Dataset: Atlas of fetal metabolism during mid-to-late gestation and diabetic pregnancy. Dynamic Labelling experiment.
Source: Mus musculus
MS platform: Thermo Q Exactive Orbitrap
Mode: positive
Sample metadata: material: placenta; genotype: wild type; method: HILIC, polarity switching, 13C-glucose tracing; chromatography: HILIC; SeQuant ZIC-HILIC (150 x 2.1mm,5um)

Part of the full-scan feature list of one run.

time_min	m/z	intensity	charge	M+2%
20.21	454.854	4.4e3	-	-
20.21	356.890	3.8e3	-	-
20.21	313.982	3.8e3	-	-
20.21	498.846	3.7e3	-	-
20.21	144.036	2.8e3	-	-
20.21	373.944	2.7e3	-	-
20.27	102.013	7.7e4	-	-
20.27	312.943	5.9e3	-	-
20.27	260.942	5.3e3	-	-
20.27	234.088	4.9e3	-	-
20.27	236.081	4.4e3	-	-
20.27	313.932	3.9e3	-	-
20.27	573.818	3.3e3	-	-
20.27	168.101	3.0e3	-	-
20.32	197.016	5.3e4	-	-
20.32	179.990	1.8e4	-	-
20.32	318.938	9.1e3	-	-
20.32	294.930	6.5e3	-	-
20.32	156.974	6.4e3	-	-
20.32	476.836	4.0e3	-	-
20.32	315.078	3.9e3	-	-
20.32	162.076	3.8e3	-	-
20.32	183.138	3.6e3	-	-
20.32	262.143	3.5e3	-	-
20.32	188.128	3.3e3	-	-
20.32	115.964	2.9e3	-	-
20.38	102.091	3.1e4	-	-
20.38	277.956	7.7e3	-	-
20.38	153.065	4.1e3	-	-
20.38	368.894	4.1e3	-	-
20.38	299.956	3.5e3	-	-
20.38	231.133	2.8e3	-	-
20.43	261.120	2.7e4	-	-
20.43	494.847	1.0e4	-	-
20.43	180.101	4.7e3	-	-
20.43	313.941	4.0e3	-	-
20.43	275.922	3.6e3	-	-
20.43	340.914	2.5e3	-	-
20.43	354.917	2.4e3	-	-
20.49	102.013	7.7e4	-	-
20.49	100.039	7.2e3	-	-
20.49	143.070	4.2e3	-	-
20.49	213.109	3.5e3	-	-
20.49	308.090	2.4e3	-	-
20.54	256.983	1.9e4	-	-
20.54	180.002	1.3e4	-	-
20.54	390.876	9.3e3	-	-
20.54	334.909	8.8e3	-	-
20.54	354.908	3.9e3	-	-
20.54	148.060	3.3e3	-	-
20.54	204.122	3.0e3	-	-
20.54	472.865	3.0e3	-	-
20.60	250.993	1.0e4	-	-
20.60	400.881	8.7e3	-	-
20.60	445.118	3.9e3	-	-
20.60	262.123	3.9e3	-	-
20.60	209.128	3.6e3	-	-
20.65	275.943	8.1e3	-	-
20.65	300.922	8.0e3	-	-
20.65	199.997	5.6e3	-	-
20.65	133.097	3.5e3	-	-
20.65	140.081	3.3e3	-	-
20.65	421.171	3.0e3	-	-
20.65	151.075	3.0e3	-	-
20.70	126.055	4.4e3	-	-
20.70	121.027	4.3e3	-	-
20.70	175.000	4.3e3	-	-
20.70	145.097	3.1e3	-	-
20.70	174.013	2.5e3	-	-
20.76	335.943	5.5e3	-	-
20.76	200.128	3.3e3	-	-
20.76	176.091	3.0e3	-	-
20.81	174.000	6.9e4	-	-
20.81	155.990	2.4e4	-	-
20.81	240.141	2.0e4	-	-
20.81	174.984	1.1e4	-	-
20.81	235.964	5.6e3	-	-
20.81	160.966	3.9e3	-	-
20.81	240.170	3.7e3	-	-
20.81	152.070	3.2e3	-	-
20.81	194.136	3.2e3	-	-
20.81	138.091	3.1e3	-	-
20.81	181.086	3.0e3	-	-
20.81	108.044	3.0e3	-	-
20.81	182.084	2.6e3	-	-
20.87	156.986	1.2e4	-	-
20.87	251.054	9.4e3	-	-
20.87	168.101	3.7e3	-	-
20.87	209.154	2.9e3	-	-
20.92	259.964	3.0e3	-	-
20.92	279.100	3.0e3	-	-
20.92	373.944	2.8e3	-	-
20.98	273.959	2.2e4	-	-
20.98	545.996	8.0e3	-	-
20.98	215.163	7.8e3	-	-
20.98	356.890	3.8e3	-	-
20.98	197.117	3.5e3	-	-
20.98	187.096	3.2e3	-	-
20.98	278.902	3.1e3	-	-
20.98	463.145	2.4e3	-	-
21.03	102.013	7.5e4	-	-
21.03	663.965	5.0e3	-	-
21.03	298.922	4.6e3	-	-
21.03	195.982	4.4e3	-	-
21.03	177.127	3.7e3	-	-
21.03	410.016	3.6e3	-	-
21.03	222.962	3.5e3	-	-
21.03	112.115	3.2e3	-	-
21.03	129.127	3.0e3	-	-
21.03	115.964	3.0e3	-	-
21.09	274.943	6.6e4	-	-
21.09	199.980	9.6e3	-	-
21.09	212.061	5.8e3	-	-
21.09	810.737	5.5e3	-	-
21.09	141.102	4.9e3	-	-
21.09	212.117	4.5e3	-	-
21.09	354.209	3.6e3	-	-
21.09	118.068	3.4e3	-	-
21.09	209.059	3.2e3	-	-
21.09	291.169	3.1e3	-	-
21.09	73.065	3.0e3	-	-
21.14	127.050	6.5e3	-	-
21.14	353.920	6.3e3	-	-
21.14	786.780	3.0e3	-	-
21.14	472.865	2.9e3	-	-
21.20	251.977	9.8e3	-	-
21.20	234.951	6.8e3	-	-
21.20	198.123	3.7e3	-	-
21.20	240.122	2.5e3	-	-
21.20	140.107	2.4e3	-	-
21.25	112.076	7.7e3	-	-
21.25	215.102	6.6e3	-	-
21.25	222.995	5.2e3	-	-
21.25	234.088	5.1e3	-	-
21.25	282.924	2.9e3	-	-
21.30	102.013	7.6e4	-	-
21.30	186.045	5.6e3	-	-
21.30	446.166	4.7e3	-	-
21.30	169.097	4.2e3	-	-
21.30	171.101	4.1e3	-	-
21.30	139.086	3.9e3	-	-
21.30	147.076	2.6e3	-	-
21.30	774.775	2.6e3	-	-
21.30	156.990	2.5e3	-	-
21.36	423.181	9.8e3	-	-
21.36	96.045	4.3e3	-	-
21.36	161.050	4.2e3	-	-
21.36	393.904	3.9e3	-	-
21.36	85.065	3.3e3	-	-
21.36	188.091	3.2e3	-	-
21.36	101.079	3.0e3	-	-
21.36	195.112	2.6e3	-	-
21.36	98.097	2.5e3	-	-
21.41	145.018	5.4e4	-	-
21.41	256.933	1.3e4	-	-
21.41	212.060	6.3e3	-	-
21.41	656.249	5.2e3	-	-
21.41	185.117	4.7e3	-	-
21.41	97.076	4.0e3	-	-
21.41	284.919	2.9e3	-	-
21.41	76.076	2.8e3	-	-
21.41	220.132	2.7e3	-	-
21.47	445.163	2.4e4	-	-
21.47	112.076	7.1e3	-	-
21.47	216.953	6.6e3	-	-
21.47	156.002	5.9e3	-	-
21.47	276.940	4.6e3	-	-
21.47	95.040	4.2e3	-	-
21.47	213.110	3.9e3	-	-
21.47	396.914	3.4e3	-	-
21.47	298.914	2.7e3	-	-
21.47	149.096	2.6e3	-	-
21.52	212.111	1.2e4	-	-
21.52	212.070	3.8e3	-	-
21.52	335.943	3.6e3	-	-
21.52	213.111	3.4e3	-	-
21.52	231.133	3.1e3	-	-
21.52	113.096	3.0e3	-	-
21.52	235.074	2.8e3	-	-
21.58	416.870	9.0e3	-	-
21.58	220.181	6.8e3	-	-
21.58	612.816	6.0e3	-	-
21.58	155.081	4.2e3	-	-
21.58	171.120	3.5e3	-	-
21.58	213.184	3.2e3	-	-
21.58	278.902	3.2e3	-	-
21.63	102.013	7.3e4	-	-
21.63	120.102	3.5e4	-	-
21.63	585.988	6.3e3	-	-
21.63	216.094	3.6e3	-	-
21.63	194.136	3.3e3	-	-
21.63	151.086	3.3e3	-	-
21.63	262.143	3.3e3	-	-
21.63	285.179	2.7e3	-	-
21.69	212.084	5.6e4	-	-
21.69	96.024	1.7e4	-	-
21.69	172.096	1.0e4	-	-
21.69	222.112	9.2e3	-	-
21.69	254.063	7.2e3	-	-
21.69	112.076	7.1e3	-	-
21.69	141.065	6.1e3	-	-
21.69	332.184	3.8e3	-	-
21.69	111.092	3.8e3	-	-
21.69	126.054	3.7e3	-	-
21.69	83.086	3.5e3	-	-
21.69	160.966	3.3e3	-	-
21.75	78.013	1.0e4	-	-
21.75	178.956	7.6e3	-	-
21.75	242.157	6.3e3	-	-
21.75	360.901	4.7e3	-	-
21.75	274.958	4.2e3	-	-
21.75	418.891	4.0e3	-	-
21.75	87.044	3.6e3	-	-
21.75	103.087	3.6e3	-	-
21.75	212.140	3.3e3	-	-
21.75	164.024	3.2e3	-	-
21.75	353.933	2.6e3	-	-
21.80	212.108	2.0e4	-	-
21.80	219.982	1.8e4	-	-
21.80	168.101	3.5e3	-	-
21.86	232.040	7.7e3	-	-
21.86	212.061	7.3e3	-	-
21.86	594.805	3.1e3	-	-
21.86	222.962	2.4e3	-	-
21.91	102.013	7.4e4	-	-
21.91	195.087	2.5e4	-	-
21.91	178.968	7.3e3	-	-
21.91	496.868	5.6e3	-	-
21.91	156.042	3.8e3	-	-
21.96	187.107	4.7e3	-	-
21.96	110.096	3.2e3	-	-
21.96	115.964	3.2e3	-	-
22.02	212.103	4.8e4	-	-
22.02	219.174	1.5e4	-	-
22.02	334.959	3.7e3	-	-
22.02	149.117	3.1e3	-	-
22.02	97.008	2.7e3	-	-
22.02	223.095	2.5e3	-	-
22.07	102.013	7.4e4	-	-
22.07	121.019	3.9e4	-	-
22.07	90.092	3.9e4	-	-
22.07	139.029	1.6e4	-	-
22.07	252.048	9.7e3	-	-
22.07	112.075	8.7e3	-	-
22.07	140.070	5.5e3	-	-
22.07	89.108	4.2e3	-	-
22.07	166.086	3.4e3	-	-
22.07	165.091	3.3e3	-	-
22.07	99.081	3.2e3	-	-
22.07	291.169	2.6e3	-	-
22.13	196.080	1.5e4	-	-
22.13	122.003	1.0e4	-	-
22.13	360.863	9.5e3	-	-
22.13	687.923	4.4e3	-	-
22.13	132.102	4.0e3	-	-
22.13	213.123	4.0e3	-	-
22.13	352.936	3.9e3	-	-
22.13	262.143	3.6e3	-	-
22.13	421.171	3.3e3	-	-
22.13	146.980	3.2e3	-	-
22.13	256.165	3.2e3	-	-
22.18	338.894	8.5e3	-	-
22.18	212.115	6.9e3	-	-
22.18	538.837	5.5e3	-	-
22.18	234.088	5.2e3	-	-
22.18	150.112	5.1e3	-	-
22.18	225.123	5.0e3	-	-
22.18	217.006	4.2e3	-	-
22.18	213.108	4.0e3	-	-
22.18	316.912	4.0e3	-	-
22.18	439.839	3.7e3	-	-
22.18	140.107	3.6e3	-	-
22.18	240.122	3.3e3	-	-
22.18	314.178	3.2e3	-	-
22.18	184.096	2.9e3	-	-
22.24	212.118	4.9e3	-	-
22.24	173.016	4.2e3	-	-
22.29	112.076	8.4e3	-	-
22.29	153.102	4.5e3	-	-
22.29	244.944	4.4e3	-	-
22.29	294.055	4.0e3	-	-
22.29	282.924	3.3e3	-	-
22.29	160.966	3.1e3	-	-
22.29	227.200	2.7e3	-	-
22.34	188.024	9.1e3	-	-
22.34	174.112	3.8e3	-	-
22.34	199.096	3.8e3	-	-
22.34	187.096	3.5e3	-	-
22.34	534.839	3.5e3	-	-
22.34	209.154	3.1e3	-	-
22.40	163.029	3.5e4	-	-
22.40	196.966	2.6e4	-	-
22.40	212.126	8.7e3	-	-
22.40	140.013	3.7e3	-	-
22.45	422.863	1.2e4	-	-
22.45	200.950	1.0e4	-	-
22.45	165.008	6.9e3	-	-
22.45	83.086	3.2e3	-	-
22.45	159.065	2.8e3	-	-
22.51	296.925	6.2e4	-	-
22.51	241.154	4.2e4	-	-
22.51	378.873	1.5e4	-	-
22.51	162.045	1.2e4	-	-
22.51	278.927	9.1e3	-	-
22.51	297.925	6.9e3	-	-
22.51	266.914	5.6e3	-	-
22.51	124.097	4.6e3	-	-
22.51	264.158	4.5e3	-	-
22.51	280.935	3.9e3	-	-
22.51	152.070	3.9e3	-	-
22.51	384.878	3.6e3	-	-
22.51	224.127	3.5e3	-	-
22.51	103.058	3.5e3	-	-
22.51	186.112	3.2e3	-	-
22.51	85.040	2.9e3	-	-
22.51	438.853	2.2e3	-	-
22.56	212.085	4.8e4	-	-
22.56	218.948	4.5e4	-	-
22.56	300.896	1.6e4	-	-
22.56	362.896	1.6e4	-	-
22.56	400.855	1.1e4	-	-
22.56	444.845	7.8e3	-	-
22.56	240.942	6.9e3	-	-
22.56	466.826	5.6e3	-	-
22.56	344.886	4.8e3	-	-
22.56	300.909	4.5e3	-	-
22.56	124.112	4.1e3	-	-
22.56	382.844	3.6e3	-	-
22.56	340.914	3.3e3	-	-
22.56	84.081	3.2e3	-	-
22.56	118.989	2.8e3	-	-
22.56	146.925	2.4e3	-	-
22.62	240.930	1.4e4	-	-
22.62	284.919	7.8e3	-	-
22.62	366.868	7.6e3	-	-
22.62	422.837	6.2e3	-	-
22.62	550.810	4.8e3	-	-
22.62	488.808	4.5e3	-	-
22.62	137.025	4.5e3	-	-
22.62	572.790	4.1e3	-	-
22.62	191.053	3.4e3	-	-
22.67	140.971	5.8e4	-	-
22.67	322.878	9.1e3	-	-
22.67	306.901	7.8e3	-	-
22.67	388.850	7.6e3	-	-
22.67	262.912	5.9e3	-	-
22.67	202.933	5.2e3	-	-
22.67	528.800	3.6e3	-	-
22.67	140.081	3.3e3	-	-
22.73	286.927	2.0e4	-	-
22.73	188.175	9.7e3	-	-
22.73	88.040	8.3e3	-	-
22.73	272.914	7.4e3	-	-
22.73	100.979	5.5e3	-	-
22.73	356.854	5.0e3	-	-
22.73	404.433	4.8e3	-	-
22.73	266.896	4.4e3	-	-
22.73	346.893	4.4e3	-	-
22.73	126.066	4.2e3	-	-
22.73	202.945	3.8e3	-	-
22.73	412.866	3.7e3	-	-
22.78	102.055	6.2e4	-	-
22.78	212.086	4.0e4	-	-
22.78	142.005	1.3e4	-	-
22.78	112.076	1.0e4	-	-
22.78	290.883	7.5e3	-	-
22.78	352.898	6.2e3	-	-
22.78	351.451	5.3e3	-	-
22.78	484.893	5.2e3	-	-
22.78	446.424	4.5e3	-	-
22.78	149.117	3.7e3	-	-
22.78	129.127	3.0e3	-	-
22.83	72.081	1.4e4	-	-
22.83	393.442	8.3e3	-	-
22.83	72.045	7.2e3	-	-
22.83	129.091	5.9e3	-	-
22.83	484.840	5.8e3	-	-
22.89	552.808	8.2e4	-	-
22.89	658.772	4.0e4	-	-
22.89	530.827	3.9e4	-	-
22.89	592.800	3.8e4	-	-
22.89	508.845	3.6e4	-	-
22.89	614.809	3.4e4	-	-
22.89	592.826	3.1e4	-	-
22.89	435.854	3.0e4	-	-
22.89	636.790	2.4e4	-	-
22.89	676.808	2.3e4	-	-
22.89	393.863	2.2e4	-	-
22.89	466.840	1.6e4	-	-
22.89	499.826	1.6e4	-	-
22.89	764.736	1.6e4	-	-
22.89	561.826	1.5e4	-	-
22.89	413.858	1.5e4	-	-
22.89	466.855	1.3e4	-	-
22.89	782.773	1.2e4	-	-
22.89	488.835	1.2e4	-	-
22.89	804.755	1.1e4	-	-
22.89	477.845	1.1e4	-	-
22.89	360.877	1.0e4	-	-
22.89	354.894	8.3e3	-	-
